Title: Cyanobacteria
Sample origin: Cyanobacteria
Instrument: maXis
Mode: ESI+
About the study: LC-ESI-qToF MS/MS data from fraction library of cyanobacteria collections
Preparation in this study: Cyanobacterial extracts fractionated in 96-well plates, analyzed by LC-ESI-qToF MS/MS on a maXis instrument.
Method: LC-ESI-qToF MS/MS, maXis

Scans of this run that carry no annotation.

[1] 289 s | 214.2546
214.2529	100
192.9956	6
174.9699	5
170.9234	5
169.0136	5
167.1094	6
161.0723	6
137.0984	8
136.0587	7
135.0522	20
124.1055	6
107.0814	6

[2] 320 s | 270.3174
270.3147	100
255.2882	3
253.1461	4
251.1962	5
223.2152	4
187.0884	3
168.0937	3
163.1553	3
158.9654	3
158.1877	3
155.1064	3
122.0542	3
113.0952	3
107.9709	4

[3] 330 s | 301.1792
301.1762	100
294.7659	6
286.9117	6
284.2936	9
276.9697	6
276.8737	6
267.8867	6
261.0813	6
245.1153	24
231.0274	7
207.0109	6
191.2383	7
170.0398	6
157.0485	6

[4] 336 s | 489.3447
487.3617	34
487.2839	100
448.2396	36
446.1142	30
410.3187	32
382.8745	30
377.1748	32
366.8562	36
351.9005	39
299.1319	31
298.0658	35
226.9537	54
178.1195	30
158.9702	37

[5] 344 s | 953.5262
953.5132	100
880.7445	7
879.6599	6
878.6042	6
851.3970	6
847.0238	8
838.5129	6
832.7536	8
826.6423	6
813.6409	6
772.6472	6
580.7916	6
456.7747	6
249.1843	6

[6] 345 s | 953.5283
953.5197	100
897.1135	6
892.2080	6
880.2335	6
852.3500	7
817.7339	7
805.8367	6
755.8602	6
683.2733	6
477.0558	6
359.2250	8
324.9070	6
282.9975	6
222.1459	7

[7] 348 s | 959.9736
959.9683	100
956.5289	15
955.5306	12
901.1892	10
862.1337	8
849.0812	9
840.5772	11
824.8405	8
811.3203	9
756.2429	12
705.3572	9
457.2000	10
397.1971	9
145.0620	9

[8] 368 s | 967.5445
967.5349	100
922.3484	4
887.6168	3
849.4942	2
821.5787	2
735.3981	4
677.3624	2
651.4059	3
498.2650	3
497.2595	2
476.3379	3
385.1865	3
323.1509	2
282.1004	3

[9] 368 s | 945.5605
943.9915	35
818.4810	19
817.4891	24
816.4706	100
472.2676	27
471.2678	96
360.2399	33
291.1719	47
257.1481	24
226.9742	15
216.1336	20
215.1275	39
159.1364	36
146.1185	19

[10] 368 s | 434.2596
434.2537	100
432.2480	7
416.3104	7
374.1684	6
369.1539	8
368.9627	7
367.1948	7
347.9457	6
295.1105	7
282.7794	8
270.0896	6
155.1038	8
151.0408	7
147.0751	7

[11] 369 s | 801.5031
801.4946	100
736.2341	4
735.9101	4
706.1170	4
618.9600	4
551.3016	4
536.9467	4
481.8357	4
440.7318	4
421.1978	4
381.2863	4
243.9460	4
226.9502	3
90.9722	4

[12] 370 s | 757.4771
757.4704	100
754.5187	7
716.0418	5
707.8105	5
677.4265	4
654.8351	5
613.3765	4
594.8373	6
398.8524	4
375.1859	5
342.2187	5
330.9470	4
285.1506	5
217.1047	4

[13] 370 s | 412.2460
412.2446	100
409.7213	10
409.2944	9
406.2995	8
394.2785	9
372.1657	11
371.1636	14
353.2862	9
343.1693	9
321.9713	11
291.1712	10
279.1530	9
270.1615	10
123.1161	10

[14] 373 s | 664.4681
664.4583	100
661.3500	20
655.0744	19
647.4464	31
623.0716	20
616.0764	21
538.2757	19
391.1743	19
377.0502	20
277.2209	31
184.1135	21
177.1350	26
177.1164	24
133.0891	21

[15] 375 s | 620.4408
620.4405	100
618.3663	30
603.4044	34
529.2910	43
475.2138	32
439.0414	29
429.9228	38
330.9255	30
234.1213	31
233.1930	31
226.9533	37
215.0860	31
170.0836	32
147.0800	30

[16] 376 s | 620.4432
620.4365	52
604.4145	28
603.4062	100
556.8771	32
543.5902	23
444.0769	28
348.2615	25
313.9155	27
278.2195	29
277.2277	24
233.1877	27
225.9350	25
177.1139	25
152.0773	27

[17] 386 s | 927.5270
927.5189	100
924.0193	9
923.0091	27
908.3908	6
867.4535	7
866.9788	7
857.7266	6
790.0096	7
723.7857	8
634.3456	6
607.3835	6
589.2878	10
568.9802	7
202.0806	7

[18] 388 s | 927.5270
927.5194	100
924.0274	8
923.0180	12
889.9315	4
830.4658	5
819.6921	4
816.7942	4
803.9103	4
589.2947	4
437.1419	4
361.2316	4
358.1552	4
303.9077	3
303.1899	3

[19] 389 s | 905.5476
905.5375	100
831.3229	9
824.7366	8
767.7411	8
552.7187	9
371.1566	12
362.9243	10
347.1332	10
295.1673	12
213.1260	8
198.1096	9
180.1021	14
175.0959	9
140.0643	10

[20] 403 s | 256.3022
256.2997	100
239.0836	4
237.1518	4
233.2174	4
233.0503	4
232.9348	4
224.1582	4
215.1471	4
208.1805	4
205.1077	5
205.0164	4
202.9385	4
141.9597	4
99.1161	4

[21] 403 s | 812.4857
810.5467	72
768.4379	89
694.4293	95
687.2836	79
682.8452	67
530.2158	70
452.2421	74
410.1927	69
331.2185	72
289.9836	70
285.0396	67
226.9531	69
180.1088	100
167.1141	85

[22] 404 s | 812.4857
812.4771	100
810.5703	4
751.5262	3
751.4744	4
722.3192	2
715.3660	3
698.7746	2
694.4035	4
693.4126	6
693.3398	2
690.3596	3
629.7172	2
247.2117	4
199.1094	3

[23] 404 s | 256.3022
256.3000	100
218.9475	7
217.1136	7
207.1366	8
188.9768	7
173.9076	8
131.0854	9
127.0381	8

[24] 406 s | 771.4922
771.4850	100
767.5408	3
728.8763	3
670.9260	4
659.3306	3
627.1229	3
610.2025	3
569.2415	3
565.7187	3
489.1202	4
486.8559	3
287.1440	3
272.1184	3
128.9522	3

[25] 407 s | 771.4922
771.4886	100
768.5232	2
745.6724	3
706.1758	2
702.9268	2
699.8432	2
695.7948	2
663.0563	2
647.7905	3
498.8930	3
301.1763	2
291.2326	2
242.9308	2
226.9540	2

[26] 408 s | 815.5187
815.5143	100
813.4823	9
812.4714	14
771.9773	4
731.0056	5
726.2188	4
703.2751	5
591.3141	4
555.3097	4
545.9457	5
417.1233	6
366.0213	6
234.9290	4
226.9504	7

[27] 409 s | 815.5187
815.5132	100
813.4868	9
812.4826	16
744.8898	8
720.6886	7
714.4667	7
586.2913	8
473.7917	8
471.1489	7
469.1632	7
420.2060	7
363.0306	8
301.1382	8
280.0750	8

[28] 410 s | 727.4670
727.4597	100
691.7369	1
683.9540	1
665.7031	1
657.0222	1
609.1996	1
586.9564	1
568.2349	1
530.8351	1
377.2398	1
369.2420	1
358.9691	1
303.1482	1
226.9556	2

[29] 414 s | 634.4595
631.3968	62
556.9335	49
494.8103	53
454.2679	58
362.9220	56
301.1313	100
296.8295	58
291.2325	58
271.1505	60
262.0934	53
220.9251	51
177.1139	57
164.1146	48
133.0915	61

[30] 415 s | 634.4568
634.4524	100
592.3214	36
573.1660	32
482.1727	37
394.0577	41
362.9276	54
359.9958	32
303.2316	32
303.1450	35
238.0357	32
230.9921	36
221.1353	31
197.8505	31
132.9860	37

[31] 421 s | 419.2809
419.2766	100
356.8943	1
352.2134	1
350.8946	1
333.1754	2
319.1571	2
293.1385	2
275.9169	2
273.1841	1
255.7809	1
243.9896	1
217.1575	1
171.0646	1
149.0222	1

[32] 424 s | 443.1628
443.1579	37
441.3171	11
441.2650	8
441.1600	17
363.2442	17
362.2398	13
361.2352	100
331.2172	9
316.1835	21
315.1822	37
308.3058	8
249.1464	20
165.0895	9
121.0637	10

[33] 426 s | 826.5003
826.4926	100
815.4349	2
809.5028	3
784.5755	2
782.4639	3
780.7224	2
764.4846	4
709.4268	2
708.4303	2
707.4344	3
677.4112	2
592.2773	2
307.1953	2
226.9525	3

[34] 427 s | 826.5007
826.4917	100
808.4686	1
791.4644	1
783.4774	1
782.4783	1
765.5062	2
764.4889	3
726.4545	1
708.4413	2
707.4334	3
704.3809	2
693.4601	1
529.3275	1
448.2456	1

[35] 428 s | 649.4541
649.4492	100
571.4847	12
500.9254	10
403.9686	8
399.1905	8
380.1602	9
379.9158	8
365.2485	11
326.8827	9
316.8421	9
288.9273	9
257.0809	9
250.1809	9
216.9218	9

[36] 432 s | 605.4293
605.4222	100
603.5421	14
603.4874	10
602.2681	8
425.7482	8
371.1681	9
356.1163	9
334.2360	12
332.2347	14
330.2175	10
287.0965	9
277.1845	11
271.3176	8
269.3027	15

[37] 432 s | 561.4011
561.3984	100
557.2386	6
525.5472	6
452.1365	7
450.1369	7
425.1734	7
355.2567	6
307.1569	7
295.1515	6
293.1727	15
289.1269	6
288.9158	8
268.2903	6
155.1484	6

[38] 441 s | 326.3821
326.3795	100
298.3094	7
287.1913	9
280.2350	7
252.9939	7
249.1855	8
245.0667	9
229.0963	7
225.0922	9
223.1317	7
204.1513	7
186.2235	7
175.1066	8
128.0700	7

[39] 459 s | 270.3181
270.3158	100
253.2248	3
251.2492	4
233.1932	4
214.9925	3
203.1428	5
181.0852	4
137.1284	4
135.8657	5
134.8792	4
122.0605	4
107.0812	4
106.0518	6
98.1141	5

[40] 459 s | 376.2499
376.2451	100
374.3036	6
366.1505	6
335.9954	6
330.2414	7
325.2473	7
315.1190	6
166.0892	11

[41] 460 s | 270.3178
270.3149	100
267.0789	5
263.2965	7
239.1668	5
231.8426	5
227.1361	5
209.1436	5
161.1326	7
158.9629	11
158.1075	4
128.0811	5
99.0408	7

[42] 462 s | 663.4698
663.4634	100
617.2869	5
599.3063	4
571.7077	4
537.0616	4
530.9079	4
526.8622	4
463.8793	4
444.8736	4
362.2418	4
353.1064	4
276.1878	4
249.1240	4
158.9726	4

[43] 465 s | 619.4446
619.4398	100
597.3441	6
560.8662	7
535.3608	5
528.4845	6
526.0532	6
524.3640	4
523.3710	13
502.0702	6
471.2556	6
273.1796	5
262.1477	6

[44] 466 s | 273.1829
273.1811	100
271.3222	11
270.3131	5
266.2532	4
261.8773	3
230.2182	6
229.2158	3
207.1336	3
194.1984	6
193.0780	3
184.2133	3
183.1667	3
149.0975	3
109.1028	4

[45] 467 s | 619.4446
619.4394	100
580.9630	8
576.2999	6
561.3145	9
544.5414	6
523.3543	4
499.9944	6
497.4698	7
470.2713	7
371.1628	7
309.2497	7
294.1742	8
285.1673	7
254.0932	7

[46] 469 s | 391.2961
391.2944	100
389.2711	18
389.2004	7
388.2499	8
368.2906	9
363.2546	7
359.8040	6
350.2667	6
345.1784	6
262.1709	8
259.9873	7
221.1810	7
158.9648	7
135.0806	6

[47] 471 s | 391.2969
391.2936	100
389.2586	8
369.2767	5
368.7892	6
368.2845	9
353.2826	7
345.1910	5
277.2203	5
277.1474	5
259.2080	5
220.2306	5
176.1221	5
153.0069	5
89.9765	5

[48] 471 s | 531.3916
531.3859	100
507.5179	6
376.8923	6
330.9184	7
197.0255	7
138.1022	7

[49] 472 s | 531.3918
531.3851	100
529.2543	5
528.3481	5
512.1870	5
502.0398	6
449.8796	4
447.8050	5
431.2031	5
396.8399	5
381.0067	6
319.2183	5
278.1365	5
265.0921	5
226.9502	5

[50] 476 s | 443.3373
443.3336	100
401.2650	7
340.1601	6
331.1427	9
322.9077	7
288.9206	6
273.1666	6
264.9495	7
244.1078	7
238.1369	6
212.1306	6
209.1178	7
146.9787	7

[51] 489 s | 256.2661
256.2637	100
251.9753	3
232.1519	3
232.0154	3
228.9154	3
224.2001	3
205.1305	3
197.0169	3
187.9930	3
151.1117	4
129.9848	3
126.9618	3
123.1338	3
111.0831	3

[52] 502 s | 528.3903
528.3835	100
526.3537	20
525.3510	21
455.2439	27
419.2109	22
380.4473	24
345.1706	32
307.1708	21
294.9430	22
271.1176	22
262.1223	21
256.9663	21
219.1123	24
158.9646	22

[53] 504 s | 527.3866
527.3828	100
525.2877	1
524.6473	2
524.5997	1
501.1085	1
497.3672	1
446.2776	1
401.2904	2
400.2846	1
364.3745	1
265.1441	1
243.9440	2
195.1359	2
136.0910	1

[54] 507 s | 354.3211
354.3174	74
349.3123	19
332.3032	37
331.3047	100
331.2491	7
315.2895	10
314.2954	14
313.2933	73
296.2769	9
295.2809	14
147.0752	8
131.0901	16
113.0772	12
111.0602	8

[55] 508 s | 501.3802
501.3754	100
468.4870	6
464.1032	6
463.1861	6
453.2762	6
389.2373	5
378.2924	7
341.2662	6
326.8938	7
315.1866	8
226.9513	14
158.9673	6

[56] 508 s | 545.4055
545.4011	100
541.8427	8
541.0415	7
527.0044	7
511.3229	14
504.2948	8
503.0843	7
498.5100	12
480.4655	6
434.9062	11
433.3014	6
332.3030	7
303.1069	7
280.9753	8

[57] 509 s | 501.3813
501.3739	100
498.3937	5
463.1991	7
419.1871	5
362.9362	5
228.9579	6
226.9534	11
179.1033	4
168.0575	5
158.9684	9

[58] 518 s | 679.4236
679.4208	100
677.4851	8
592.8065	3
590.7632	3
587.8063	4
540.8845	4
514.8172	3
466.5422	3
440.2691	3
420.2679	3
404.9389	3
401.2373	3
333.1346	3
243.9217	4

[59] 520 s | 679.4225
679.4160	100
677.4799	12
677.3827	8
505.1627	7
486.7950	6
457.1706	6
431.1252	7
359.2602	7
353.2911	20
349.2731	7
321.2081	7
226.9520	19
161.0016	7
107.9688	8

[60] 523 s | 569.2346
569.2307	100
567.3009	8
539.4776	6
490.8825	9
453.2591	7
435.1634	8
430.9070	9
362.9257	13
294.9432	6
237.0571	7
226.9547	16
200.9617	6
172.9824	6
158.9663	9

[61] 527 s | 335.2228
335.2185	100
333.3409	5
333.2736	8
333.2410	5
305.0813	5
292.2711	4
270.1385	5
258.2792	5
253.2469	5
235.1393	5
233.1567	5
224.0919	4
207.2081	6
151.1019	6

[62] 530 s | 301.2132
301.2104	100
277.2612	7
258.3035	7
258.2478	14
257.2441	6
252.1053	6
223.2329	6
222.2408	6
222.0272	8
219.0420	7
209.1527	7
185.1442	10
124.1265	7
123.1229	6

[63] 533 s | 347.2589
347.2540	100
177.0212	14
167.9386	9

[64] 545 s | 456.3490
456.3454	100
454.2850	7
453.7973	7
440.2225	8
426.3236	7
424.7798	9
403.2371	7
390.2659	7
344.2027	8
288.9207	7
217.0697	7
194.0558	7
188.1023	7
137.1308	7

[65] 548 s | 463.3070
461.4478	48
461.3929	52
444.5093	64
393.2126	58
327.2321	64
242.2845	64
226.9505	55
219.1744	52
212.1539	52
149.0977	100
47.0312	55

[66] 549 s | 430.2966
430.2931	100
428.3453	18
427.3381	28
427.3056	11
411.1694	6
407.7983	7
226.9503	30
164.9805	6
158.9621	11

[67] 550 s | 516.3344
516.3296	100
514.3165	5
481.2946	5
449.1330	6
395.2286	5
344.1796	6
305.0644	5
298.1170	5
292.1505	7
248.1290	6
242.9274	11
226.9534	6
202.1221	12
147.0488	5

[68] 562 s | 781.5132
781.5073	100
779.5084	6
653.3666	5
652.3724	8
651.3679	7
568.3220	6
567.3149	15
554.3253	5
497.2397	6
496.2995	5
495.2872	6
432.3221	4
423.7509	5
226.9501	10

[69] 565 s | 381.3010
381.2977	100
374.0729	3
367.3552	2
365.3408	2
364.2786	3
352.2921	2
308.9526	2
239.2387	4
206.1325	2
166.8802	2
158.9614	3
127.1094	5
109.1020	15
107.9666	3

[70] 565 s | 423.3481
423.3441	100
421.2880	8
399.1827	5
288.9264	12
273.0976	5
245.0417	5
179.0955	6

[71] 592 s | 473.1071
473.1021	76
471.1047	100
467.5286	5
466.5330	5
417.2972	5
268.0252	5
172.1144	27
117.0554	6
116.0555	9

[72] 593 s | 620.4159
620.4100	100
618.8576	17
618.4896	10
618.4421	17
618.2719	12
617.3885	8
609.4155	10
585.8813	8
488.8732	11
441.8439	8
341.3429	8
314.2434	9
290.1668	11
269.9947	8

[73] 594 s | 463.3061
460.2735	61
400.2891	79
350.2555	79
347.8867	67
343.1549	67
329.1070	63
298.2029	100

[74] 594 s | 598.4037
598.3962	100
595.9166	6
595.3582	6
587.9087	6
584.1874	6
581.3662	8
362.9267	7
342.6979	6
306.8991	6
226.9523	13
201.1142	6
188.1024	7
158.9598	7
135.0528	6

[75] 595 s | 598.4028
598.3976	100
596.4066	4
596.3020	4
595.9128	8
595.2316	4
587.9000	6
582.3687	3
581.3617	4
505.2116	3
463.8803	3
345.1563	3
226.9497	7
158.9652	3
144.0757	3

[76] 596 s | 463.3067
463.3036	100
460.8930	9
460.2950	12
408.1321	10
373.9423	9
364.2455	9
351.8554	9
242.2824	23
240.8940	11
219.0861	11
211.0393	11
201.0239	15
158.9681	11
135.0552	9

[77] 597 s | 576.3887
576.3835	100
574.3911	6
573.8981	6
566.9126	8
565.3972	5
542.8672	7
531.3449	6
476.4342	7
463.2958	13
422.3593	5
333.1780	6
306.8901	6
295.1143	6
210.1183	6

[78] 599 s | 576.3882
576.3846	100
574.4011	10
573.9079	16
573.3912	7
565.8959	9
556.9856	7
442.8633	8
371.1571	6
358.6829	7
306.8967	6
249.1497	6
227.0944	5
226.9485	15
188.1024	6

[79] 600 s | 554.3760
554.3704	100
551.3539	5
544.4215	5
544.3843	4
543.8798	4
535.5600	4
529.9921	4
520.3091	4
509.5286	4
403.2812	4
232.1344	4
217.0835	4
199.0561	6
155.0990	5

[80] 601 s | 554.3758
554.3703	100
552.3901	4
551.3517	2
544.3892	3
543.8884	2
543.3792	4
537.5011	2
528.0925	2
418.2462	2
311.1853	2
276.1586	2
232.1336	2
226.9516	3
199.1320	2

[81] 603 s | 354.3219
354.3216	23
349.3203	5
333.3102	9
332.3049	11
331.3029	100
314.2932	11
313.2912	35
295.2826	17
147.0818	5
131.0843	9
113.0758	6
99.0622	8
97.0466	4

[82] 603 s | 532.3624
532.3553	100
530.5479	5
530.3654	5
529.4172	9
529.3856	7
529.0304	5
522.3770	5
521.8828	6
437.2545	5
329.2463	5
320.1920	5
288.8363	5
200.9562	5
184.8924	6

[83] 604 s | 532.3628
532.3582	100
530.3796	6
529.8853	6
529.5484	2
521.8658	4
521.3712	2
487.8933	2
485.3380	3
465.2186	6
367.7907	2
329.2372	2
306.1745	2
226.9486	5
158.9649	3

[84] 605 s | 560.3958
539.3533	49
481.3518	47
451.2199	68
428.7893	56
425.2198	49
391.2086	68
330.2203	59
239.0934	68
208.1493	49
197.0840	100
179.0702	76
162.0690	49
151.0729	88
133.0632	85

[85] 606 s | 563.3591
563.3557	100
561.3944	30
560.3918	28
545.4524	5
532.3555	9
451.2325	5
430.9174	8
362.9256	8
294.9381	4
226.9516	7
197.0826	5
179.0709	8
151.0756	9
135.0798	4

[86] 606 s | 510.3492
510.3445	100
508.5764	50
499.3456	9
492.5346	5
472.1017	5
471.0997	7
464.2316	6
444.8617	5
373.7187	5
373.2381	5
279.1233	6
226.9594	8
221.1471	5
176.9895	5

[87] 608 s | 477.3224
477.3183	100
475.8207	5
475.3211	9
474.8324	4
474.5072	4
474.3381	4
417.2926	4
411.2663	4
391.1631	4
365.1896	7
310.8799	5
255.0718	4
239.1117	4
153.0534	4

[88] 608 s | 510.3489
510.3459	100
508.5786	45
508.3648	8
507.5673	6
500.3826	7
473.1122	6
465.7597	6
441.1712	6
404.2331	6
371.1647	6
318.7797	6
313.2743	8
310.9712	6
298.1686	7

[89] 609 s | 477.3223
477.3198	100
475.4047	2
475.3707	4
475.0990	2
428.8389	2
417.3000	2
411.1416	1
377.3450	2
367.8901	2
353.2085	2
343.1627	1
301.2079	2
275.9340	2
153.0538	2

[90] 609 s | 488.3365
488.3336	100
486.5072	5
486.4632	3
486.3625	7
477.3394	6
469.8066	4
469.7592	4
452.1544	3
450.0704	4
402.2911	4
362.7279	5
354.9275	4
276.1622	3
217.2020	5

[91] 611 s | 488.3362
488.3303	100
486.5009	8
485.1276	7
477.8455	4
460.7480	6
452.8401	7
452.2982	9
414.7937	8
351.1988	7
316.7966	6
226.9543	4
166.0869	6
